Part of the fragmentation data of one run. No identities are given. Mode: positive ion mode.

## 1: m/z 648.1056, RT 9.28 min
99.0737|0.069
159.1002|0.078
225.1294|0.075
233.1735|0.122
464.0004|0.075
503.7915|0.086
515.3467|0.083
627.8536|0.089
629.0882|0.102
648.1065|1.000

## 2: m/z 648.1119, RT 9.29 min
115.0752|0.449
159.1045|0.667
166.1213|0.522
215.1428|0.449
296.1511|0.464
440.3059|0.478
458.3093|0.478
555.0793|0.449
645.4549|0.812
646.4632|1.000

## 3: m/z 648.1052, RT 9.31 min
82.9390|0.080
108.0847|0.058
167.1350|0.045
244.1741|0.067
267.1771|0.054
273.1895|0.097
486.3290|0.048
645.1234|0.049
646.4485|0.054
648.1059|1.000

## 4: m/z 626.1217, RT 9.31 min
245.9371|0.034
269.9360|0.036
274.9324|0.024
290.9290|0.030
393.9690|0.031
539.9979|0.027
541.0075|0.065
622.0272|0.137
623.0318|1.000
624.0342|0.206

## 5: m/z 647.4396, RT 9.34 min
115.0710|0.110
175.1294|0.083
186.1285|0.119
208.2223|0.079
233.1731|0.133
344.9038|0.081
553.5585|0.092
644.4562|0.182
645.4555|0.099
647.4457|1.000

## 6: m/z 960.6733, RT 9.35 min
337.3094|0.092
418.2320|0.095
435.3382|0.090
505.3570|0.098
700.4791|0.095
872.9248|0.114
881.6246|0.095
932.3239|0.103
958.6981|0.147
960.6694|1.000

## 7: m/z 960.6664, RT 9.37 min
165.0903|0.059
197.0803|0.057
245.1324|0.062
302.2074|0.088
391.2073|0.059
567.3149|0.064
958.1967|0.093
958.6805|0.066
959.1470|0.073
960.6693|1.000

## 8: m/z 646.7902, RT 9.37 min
108.0867|0.792
175.1341|1.000
176.1395|0.604
215.1464|0.849
331.2296|0.604
455.0002|0.623
526.3450|0.566
643.4393|0.981
644.4722|0.642
644.6067|0.736

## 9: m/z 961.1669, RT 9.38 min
166.1269|0.112
347.1709|0.082
504.2436|0.082
713.4534|0.087
828.5441|0.085
957.5995|0.115
958.6432|0.120
959.1915|0.104
959.6159|0.131
961.1754|1.000

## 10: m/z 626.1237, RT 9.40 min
243.9368|0.025
287.9464|0.038
331.9509|0.026
477.9909|0.027
478.9939|0.028
541.0059|0.060
559.0176|0.037
622.0275|0.110
623.0308|1.000
624.0354|0.172

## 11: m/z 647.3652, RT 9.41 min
99.0805|0.180
113.1262|0.191
175.1327|0.191
196.1364|0.191
264.2672|0.273
273.1895|0.186
286.8620|0.186
353.1509|0.191
644.0227|0.217
647.3558|1.000

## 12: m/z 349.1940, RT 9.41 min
136.0525|0.616
181.1402|0.641
232.0871|0.718
234.8496|0.539
303.2822|0.641
319.0327|0.539
319.1532|0.769
319.6815|0.820
347.1270|1.000
347.1534|0.693

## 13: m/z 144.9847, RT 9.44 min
121.9649|1.000
122.9670|0.023
131.9621|0.408
144.9812|0.220

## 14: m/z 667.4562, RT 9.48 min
87.0399|0.078
99.0794|0.076
233.1733|0.080
286.1935|0.071
311.2557|0.074
325.8829|0.082
628.7712|0.100
664.4256|0.087
664.4691|0.086
667.4495|1.000

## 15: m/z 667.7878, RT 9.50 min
214.1396|0.093
267.1743|0.065
297.6845|0.056
454.9667|0.065
622.6855|0.059
644.7797|0.060
650.6877|0.062
665.5154|0.101
665.9559|0.124
667.7881|1.000

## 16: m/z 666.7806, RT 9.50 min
108.0848|0.183
137.1068|0.199
243.1589|0.258
267.1773|0.387
325.2121|0.188
381.1842|0.172
499.0108|0.172
664.3884|0.231
664.4459|0.296
666.7802|1.000

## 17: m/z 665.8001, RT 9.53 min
157.1099|0.395
175.1341|0.265
186.1228|1.000
194.7664|0.306
215.1418|0.252
244.1626|0.694
305.8714|0.272
363.9121|0.292
545.3668|0.259
663.4542|0.633

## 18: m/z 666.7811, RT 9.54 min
117.0908|0.144
243.1569|0.105
247.8318|0.160
267.1779|0.117
286.8631|0.124
327.0746|0.092
398.9460|0.085
525.3437|0.119
617.6761|0.101
666.7826|1.000

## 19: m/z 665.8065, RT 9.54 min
157.0788|0.525
247.1542|0.627
271.2045|0.712
271.7018|0.525
272.1826|0.712
439.2043|1.000
440.2070|0.542
632.4641|0.644
662.4576|0.695
663.4385|0.559

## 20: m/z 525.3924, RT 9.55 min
190.9026|0.333
192.1096|0.061
195.0652|0.069
224.1480|0.073
253.1161|0.065
285.1391|0.088
492.3110|0.067
522.5910|0.094
523.2643|0.080
525.3931|1.000

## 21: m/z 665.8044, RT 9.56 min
99.0767|0.577
175.1352|0.718
525.8506|1.000
545.3422|0.507
563.3715|0.634
568.7163|0.493
583.4209|0.479
627.2473|0.507
652.3012|0.563
662.1122|0.507

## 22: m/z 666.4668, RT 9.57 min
108.0848|0.685
117.0910|0.740
175.1335|0.644
227.1301|0.603
247.8261|0.918
267.1789|1.000
325.2196|0.644
331.2212|0.603
447.2929|0.699
564.7094|0.699

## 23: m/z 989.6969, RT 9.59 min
183.0681|0.096
368.9929|0.084
523.1419|0.078
543.3570|0.096
780.4806|0.081
796.5681|0.081
907.5266|0.121
912.6221|0.090
987.1917|0.124
989.6945|1.000

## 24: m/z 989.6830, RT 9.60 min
154.1255|0.066
487.1119|0.069
833.6747|0.064
890.4760|0.064
896.4771|0.060
985.6128|0.069
986.6835|0.153
987.6995|0.097
987.9523|0.064
989.6924|1.000

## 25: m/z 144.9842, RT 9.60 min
121.9654|1.000
123.9631|0.050
131.9610|0.527
132.9617|0.020
144.9820|0.317

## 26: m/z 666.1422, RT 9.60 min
117.0931|0.916
186.1241|1.000
268.1782|0.583
273.1873|0.653
327.0809|0.625
409.2600|0.583
410.2880|0.611
495.2596|0.528
588.7604|0.570
660.4861|0.708

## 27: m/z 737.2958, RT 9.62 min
215.1461|0.113
307.9611|0.065
444.7925|0.089
452.2739|0.076
457.2550|0.245
468.2104|0.065
569.3792|1.000
570.3926|0.151
571.3932|0.171
734.5187|0.076

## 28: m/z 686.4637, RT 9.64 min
123.0375|0.146
215.1504|0.293
215.1752|0.179
258.9775|0.183
317.1933|0.167
668.1047|0.228
684.4515|0.163
684.8444|0.138
684.9340|0.138
686.4666|1.000

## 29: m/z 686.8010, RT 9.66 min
108.0844|0.138
174.0822|0.163
175.1416|0.151
190.9008|0.188
227.8119|0.222
273.1114|0.159
343.8945|0.138
664.2469|0.151
683.6285|0.142
686.8058|1.000

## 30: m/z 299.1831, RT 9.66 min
132.9948|0.083
173.0390|0.055
190.0675|0.092
198.0569|0.083
207.0143|0.067
233.1542|0.067
239.1583|0.076
253.1721|0.049
283.1679|0.055
299.1834|1.000

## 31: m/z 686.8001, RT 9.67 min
80.9427|0.052
173.0797|0.061
203.1536|0.053
217.1064|0.089
254.1660|0.058
344.2192|0.058
563.4001|0.053
639.3542|0.052
683.4329|0.058
686.8004|1.000

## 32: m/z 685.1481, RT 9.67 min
175.1305|0.589
196.0626|0.786
206.1372|0.714
211.0999|0.589
233.1732|0.679
272.1825|0.607
447.2890|0.643
681.4790|1.000
682.4634|0.643
683.5336|0.714

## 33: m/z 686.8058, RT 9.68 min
150.1033|0.079
173.1279|0.070
195.1472|0.073
247.8300|0.096
273.0790|0.070
683.9766|0.102
684.4672|0.143
684.5453|0.075
684.8305|0.089
686.7982|1.000

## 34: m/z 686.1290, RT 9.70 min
117.0875|0.107
185.1115|0.157
239.1361|0.094
247.8292|0.157
267.1806|0.089
345.1568|0.097
403.2589|0.136
683.4882|0.107
684.4632|0.274
686.1272|1.000

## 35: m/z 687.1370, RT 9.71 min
155.0681|0.060
267.1739|0.072
679.4690|0.062
683.9810|0.079
684.4589|0.129
684.9598|0.092
685.3518|0.068
685.4375|0.159
685.4730|0.162
687.1384|1.000

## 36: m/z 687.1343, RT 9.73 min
99.0790|0.065
175.1328|0.069
303.2136|0.041
554.8807|0.046
561.3597|0.041
671.4499|0.052
683.4781|0.044
684.4529|0.045
685.4515|0.054
687.1362|1.000

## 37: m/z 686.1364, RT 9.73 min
197.0882|0.175
247.8221|0.171
281.0537|0.161
285.2154|0.171
305.1920|0.171
325.2257|0.161
667.8880|0.161
683.9603|0.180
684.4604|0.337
686.1266|1.000

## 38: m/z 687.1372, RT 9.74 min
190.8992|0.034
215.1457|0.053
234.1760|0.035
302.2091|0.047
683.4779|0.059
684.4594|0.048
684.9852|0.036
685.3465|0.052
685.4415|0.151
687.1368|1.000

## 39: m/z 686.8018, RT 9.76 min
173.0829|0.025
175.1365|0.027
248.1597|0.031
267.1754|0.045
409.2625|0.034
661.4413|0.023
679.8177|0.030
685.1469|0.029
685.2192|0.024
686.8004|1.000

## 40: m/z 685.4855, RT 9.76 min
141.0558|0.477
177.1279|0.746
186.1240|0.880
286.8516|0.686
323.1443|0.597
347.2957|0.537
426.1853|0.507
433.3784|0.492
447.2778|0.492
683.4871|1.000

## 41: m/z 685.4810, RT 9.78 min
175.1320|0.415
186.1241|1.000
330.2184|0.512
365.1534|0.463
445.2709|0.537
496.3221|0.549
563.3746|0.488
656.7425|0.500
677.8170|0.415
685.4820|0.427

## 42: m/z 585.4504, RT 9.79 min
205.0205|0.041
249.8562|0.039
253.9202|0.040
254.8245|0.049
331.9544|0.044
419.2345|0.044
558.0147|0.132
583.2597|0.074
583.3748|0.047
585.4467|1.000

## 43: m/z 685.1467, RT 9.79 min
175.1293|0.667
186.1256|0.873
228.1453|0.603
287.1953|0.762
344.2226|0.651
516.3439|0.635
525.8606|0.905
612.9134|1.000
676.8411|0.683
683.0972|0.619

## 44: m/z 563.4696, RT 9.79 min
153.0481|0.137
209.1190|0.436
209.1452|0.188
237.1133|1.000
293.1725|0.287
310.3074|0.099
398.2008|0.099
560.5196|0.116
561.3990|0.158
563.4705|0.337

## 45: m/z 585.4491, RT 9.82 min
150.0910|0.018
190.8995|0.023
192.9180|0.025
253.1723|0.020
283.1654|0.023
471.2408|0.018
529.3809|0.048
582.3035|0.026
583.3882|0.020
585.4482|1.000

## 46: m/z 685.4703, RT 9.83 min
79.0612|0.685
157.1011|0.704
186.1237|1.000
217.1027|0.852
247.8222|1.000
267.1772|0.871
305.8728|0.760
519.3121|0.741
677.7139|0.704
682.4764|0.963

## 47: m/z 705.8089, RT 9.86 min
175.1309|0.153
383.9223|0.191
639.6217|0.169
651.1917|0.158
655.8802|0.180
686.7930|0.197
693.2209|0.158
703.3000|0.180
704.1534|0.175
705.8152|1.000

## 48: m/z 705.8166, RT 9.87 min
137.0548|0.162
297.0933|0.177
349.6948|0.122
416.2567|0.133
426.2752|0.122
554.3794|0.140
659.4744|0.137
703.4907|0.173
703.8314|0.240
705.8104|1.000

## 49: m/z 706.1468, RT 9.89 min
285.8522|0.157
359.2442|0.093
611.9117|0.085
702.4600|0.111
703.4910|0.123
703.5335|0.086
703.8112|0.105
704.1943|0.099
704.4900|0.147
706.1509|1.000

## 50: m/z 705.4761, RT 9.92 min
117.0907|0.137
172.8682|0.079
186.1263|0.120
203.0560|0.085
233.1787|0.120
244.1664|0.120
643.4007|0.079
703.4870|0.137
703.8418|0.170
705.4778|1.000

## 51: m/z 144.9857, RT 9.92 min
115.9618|0.025
117.9708|0.022
121.9643|1.000
123.9637|0.105
131.9617|0.583
133.9585|0.028

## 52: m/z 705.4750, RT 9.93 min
175.1381|0.125
242.9049|0.117
272.1781|0.082
437.2790|0.086
467.3134|0.100
632.4347|0.110
698.1596|0.112
703.4846|0.100
703.5486|0.082
705.4823|1.000

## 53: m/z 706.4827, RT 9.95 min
249.1562|0.034
267.1759|0.048
273.1944|0.038
291.2180|0.038
371.2487|0.035
410.2774|0.044
583.3922|0.035
664.8297|0.042
704.5204|0.061
706.4838|1.000

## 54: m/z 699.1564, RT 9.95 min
81.0276|0.186
157.1041|0.193
215.1479|0.252
227.8113|0.180
438.2881|0.180
696.1362|0.627
696.4658|1.000
696.8020|0.353
696.9916|0.196
697.1321|0.261

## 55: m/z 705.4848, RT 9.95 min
123.0441|0.303
174.0736|0.269
233.1773|0.428
370.9808|0.303
408.2611|0.328
448.7150|0.370
589.0003|0.286
700.8298|0.328
703.4980|0.277
705.4932|1.000

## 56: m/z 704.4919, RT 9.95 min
99.0763|1.000
117.0875|0.796
175.1357|0.907
203.1119|0.574
215.1505|0.648
267.1754|0.648
302.2120|0.907
332.2214|0.629
360.2524|0.981
641.4287|0.963

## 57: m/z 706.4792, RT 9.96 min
87.0423|0.036
117.0921|0.046
186.1257|0.043
215.1461|0.050
244.1671|0.036
674.9675|0.038
703.1393|0.039
703.4885|0.071
704.5035|0.088
706.4840|1.000

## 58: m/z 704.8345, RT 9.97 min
238.1095|0.585
244.1667|0.566
247.8344|0.679
367.4386|0.679
368.1817|0.717
650.0833|0.585
694.6382|0.642
702.0126|1.000
702.5727|0.642
702.9393|0.585

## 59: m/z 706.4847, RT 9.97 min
117.0862|0.027
123.0375|0.025
186.1236|0.032
273.1859|0.026
525.3533|0.025
699.8359|0.027
703.4811|0.024
704.5039|0.047
704.8418|0.043
706.4819|1.000

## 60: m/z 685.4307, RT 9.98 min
90.9712|0.100
108.0840|0.103
149.0612|0.127
425.3313|0.184
438.2948|0.103
632.7498|0.130
667.8881|0.109
681.7877|0.112
682.8012|0.157
685.4398|1.000

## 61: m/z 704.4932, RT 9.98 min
99.0784|0.672
233.1858|0.690
302.2129|0.690
345.9021|0.776
373.2553|0.552
380.2463|1.000
410.7739|0.621
441.9583|0.586
539.2700|0.690
675.0701|0.517

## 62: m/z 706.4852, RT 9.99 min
233.1763|0.051
244.1667|0.042
267.1774|0.083
286.8650|0.044
409.2663|0.054
447.2682|0.043
641.4543|0.047
704.0050|0.044
704.5000|0.074
706.4829|1.000

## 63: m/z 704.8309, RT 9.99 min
81.0298|1.000
244.1684|0.887
247.8347|0.717
269.2148|0.698
287.1882|0.623
305.8725|0.660
344.8876|0.642
557.7398|1.000
694.3441|0.773
701.5860|0.623

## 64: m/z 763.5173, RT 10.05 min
101.0689|1.000
153.0978|0.061
448.1431|0.063
706.1465|0.333
706.8140|0.086
707.1542|0.094
760.5104|0.206
761.0149|0.187
761.5215|0.129
763.5240|0.086

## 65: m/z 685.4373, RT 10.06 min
665.4562|0.006
685.4351|1.000

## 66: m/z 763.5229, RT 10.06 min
101.0701|1.000
309.2872|0.090
429.2973|0.051
706.1499|0.175
706.4756|0.066
706.8199|0.139
707.1522|0.058
760.5133|0.067
760.9998|0.084
761.5256|0.084

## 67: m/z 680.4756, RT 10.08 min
383.1392|0.556
384.1493|0.211
439.2061|0.562
495.2644|0.731
551.3302|0.240
607.3915|0.801
608.4000|0.322
663.4102|0.368
663.4568|0.479
664.4527|1.000

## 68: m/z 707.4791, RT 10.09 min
117.0879|0.159
217.1046|0.163
228.8146|0.101
286.8513|0.091
287.1830|0.097
447.2943|0.093
525.8470|0.115
704.8324|0.151
705.8206|0.105
707.4843|1.000

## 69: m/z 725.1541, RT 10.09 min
383.1279|0.029
495.2664|0.039
551.3156|0.028
607.3943|0.037
663.4532|0.077
664.4670|0.034
685.4372|1.000
686.4409|0.402
687.4442|0.098
725.1597|0.147

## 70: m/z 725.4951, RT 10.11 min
439.2171|0.067
495.2673|0.074
551.3296|0.080
663.4584|0.113
664.4538|0.091
685.4352|1.000
686.4397|0.391
687.4451|0.103
723.4965|0.074
725.4914|0.323

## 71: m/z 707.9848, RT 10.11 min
115.0735|0.042
367.3011|0.032
683.5139|0.034
699.1761|0.040
699.4747|0.034
704.8385|0.043
704.9934|0.047
706.1495|1.000
706.2187|0.040
707.9885|0.102

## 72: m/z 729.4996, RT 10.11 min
309.2781|0.125
685.4374|1.000
686.4359|0.333
687.4531|0.214
706.4798|0.168
707.1542|0.106
725.4891|0.154
725.8270|0.381
726.1796|0.268
729.4900|0.269

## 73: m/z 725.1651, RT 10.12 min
157.1250|0.058
663.4620|0.082
685.4388|1.000
686.4434|0.345
687.4587|0.060
706.1450|0.085
722.5030|0.094
723.1833|0.069
723.2910|0.096
725.1608|0.482

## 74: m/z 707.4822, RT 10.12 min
200.1206|0.139
286.8588|0.187
355.2282|0.155
364.2419|0.155
437.7746|0.151
588.9840|0.143
704.5047|0.283
705.4843|0.187
705.8279|0.179
707.4819|1.000

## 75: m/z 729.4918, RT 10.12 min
685.4359|1.000
686.4395|0.735
706.4693|0.105
706.8216|0.111
725.5035|0.261
725.8356|0.354
725.9921|0.095
726.1720|0.331
726.4995|0.255
729.4959|0.675

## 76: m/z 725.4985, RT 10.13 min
309.2804|0.079
496.2720|0.090
663.4470|0.094
665.4530|0.073
685.4399|1.000
686.4368|0.508
706.1627|0.112
723.5012|0.252
723.5499|0.146
725.4951|0.973

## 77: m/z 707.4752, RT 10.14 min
157.1057|0.202
257.1599|0.142
286.8653|0.205
344.8951|0.150
390.2668|0.213
505.3265|0.150
559.8741|0.166
704.8308|0.178
705.0010|0.142
707.4841|1.000

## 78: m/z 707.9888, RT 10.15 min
273.1916|0.042
462.8166|0.042
568.3900|0.042
705.3539|0.042
705.4993|0.057
705.7725|0.049
706.1478|0.606
706.2261|0.053
706.4786|1.000
707.9888|0.107

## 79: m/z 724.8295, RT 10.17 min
305.8839|0.157
313.1927|0.202
559.0336|0.157
621.4270|0.176
634.5414|0.180
685.4355|0.985
686.4402|0.341
686.4657|0.359
722.4901|0.221
724.8245|1.000

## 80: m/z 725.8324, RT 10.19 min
244.1632|0.056
305.8782|0.103
371.2384|0.059
685.4391|0.426
686.4457|0.189
687.4256|0.089
723.4895|0.043
723.9640|0.055
724.1697|0.060
725.8301|1.000

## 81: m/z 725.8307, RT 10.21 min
117.0905|0.029
217.1024|0.049
503.3206|0.034
685.4318|0.159
685.4802|0.037
686.4354|0.160
723.3795|0.032
723.5052|0.061
724.1905|0.041
725.8289|1.000

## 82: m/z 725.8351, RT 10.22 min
175.1303|0.037
186.1181|0.061
663.9578|0.044
685.4470|0.216
686.4511|0.097
723.2975|0.043
723.4931|0.086
723.7009|0.043
724.1937|0.052
725.8275|1.000

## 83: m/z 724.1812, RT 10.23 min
142.9688|0.138
157.1024|0.283
247.8375|0.182
507.2809|0.174
660.9205|0.142
680.7238|0.231
685.4365|1.000
686.4492|0.324
687.4329|0.142
724.1883|0.174

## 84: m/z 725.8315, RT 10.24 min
267.1773|0.042
525.3565|0.033
663.4501|0.032
685.4368|0.335
686.4378|0.113
692.3955|0.029
723.5003|0.055
723.8536|0.058
724.2751|0.047
725.8336|1.000

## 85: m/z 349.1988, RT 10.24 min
90.9776|0.594
156.0193|0.375
170.8928|0.391
237.0723|0.406
280.9676|0.359
291.1145|0.375
291.1497|0.500
306.1427|0.266
347.0078|0.516
347.1875|1.000

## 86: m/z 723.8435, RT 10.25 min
209.0713|0.202
217.0363|0.213
563.3707|0.192
669.4931|0.207
685.4376|1.000
686.4501|0.330
720.4899|0.234
720.8235|0.282
721.5110|0.229
723.8469|0.245

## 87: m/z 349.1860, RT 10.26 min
113.0556|0.045
135.0028|0.045
174.9725|0.048
190.9014|0.046
210.9856|0.050
295.1211|0.053
347.1309|0.058
347.1800|0.146
347.3280|0.058
349.1832|1.000

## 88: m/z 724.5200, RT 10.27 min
363.1841|0.160
400.2613|0.197
411.1741|0.143
438.9879|0.143
537.0820|0.139
562.3475|0.209
648.7678|0.135
685.4372|1.000
686.4547|0.348
724.5208|0.246

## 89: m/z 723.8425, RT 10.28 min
197.1129|0.367
244.1678|0.418
247.8287|0.316
273.1869|0.497
663.4514|0.260
685.4299|1.000
686.4219|0.446
719.4890|0.266
721.5145|0.266
723.8425|0.356

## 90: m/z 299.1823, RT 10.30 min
140.0291|0.059
163.1397|0.075
188.0844|0.070
229.9767|0.092
237.0757|0.053
256.9108|0.070
276.0391|0.087
281.1885|0.067
297.2430|0.137
299.1809|1.000

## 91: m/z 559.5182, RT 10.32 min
80.9498|0.045
189.0034|0.038
296.2608|0.041
327.1794|0.037
477.3723|0.046
494.3140|0.038
499.4059|0.041
557.2244|0.062
557.2875|0.046
559.5172|1.000

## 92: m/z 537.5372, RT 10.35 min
237.1150|0.075
281.2911|0.328
282.2789|1.000
283.2835|0.287
299.3009|0.179
300.2937|0.057
450.2892|0.059
467.2408|0.059
489.8047|0.092
537.5299|0.668

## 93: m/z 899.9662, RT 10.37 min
244.1632|0.102
346.1762|0.099
574.8754|0.118
641.4501|0.127
699.4907|0.118
770.9695|0.115
820.6160|0.102
893.0044|0.108
898.2651|0.102
899.9586|1.000

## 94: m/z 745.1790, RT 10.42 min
117.0913|0.075
123.0384|0.084
132.9862|0.076
415.2793|0.092
468.3233|0.105
714.4065|0.078
742.0282|0.090
742.5421|0.126
743.1797|0.088
745.1809|1.000

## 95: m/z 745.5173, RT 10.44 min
101.0938|0.164
228.1414|0.141
244.1594|0.161
304.9781|0.132
318.2176|0.132
381.2071|0.135
613.9280|0.128
742.3861|0.161
743.5367|0.158
745.5082|1.000

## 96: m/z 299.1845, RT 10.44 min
79.0550|0.054
116.9673|0.054
133.0854|0.068
151.0293|0.063
168.8954|0.078
206.0862|0.044
258.0597|0.063
297.1570|0.078
297.2375|0.046
299.1816|1.000

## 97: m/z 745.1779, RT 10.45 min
197.1189|0.097
331.2298|0.065
389.2503|0.064
516.2535|0.067
741.8060|0.062
742.5200|0.101
742.8812|0.079
743.1857|0.070
743.5378|0.070
745.1818|1.000

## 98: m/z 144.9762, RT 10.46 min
121.9645|1.000
123.9513|0.021
123.9679|0.037
131.9605|0.364
132.9542|0.025
133.9566|0.035
134.9604|0.025

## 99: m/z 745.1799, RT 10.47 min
217.1018|0.036
248.1602|0.032
380.2423|0.033
438.2890|0.048
466.2936|0.036
733.5281|0.041
742.5238|0.042
743.5145|0.037
743.6484|0.034
745.1779|1.000

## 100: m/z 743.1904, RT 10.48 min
233.1701|0.727
278.8967|0.795
389.7816|0.909
441.9709|1.000
620.0954|0.795
657.4706|0.750
660.0054|0.727
714.2886|0.795
738.5204|0.773
741.4429|0.795
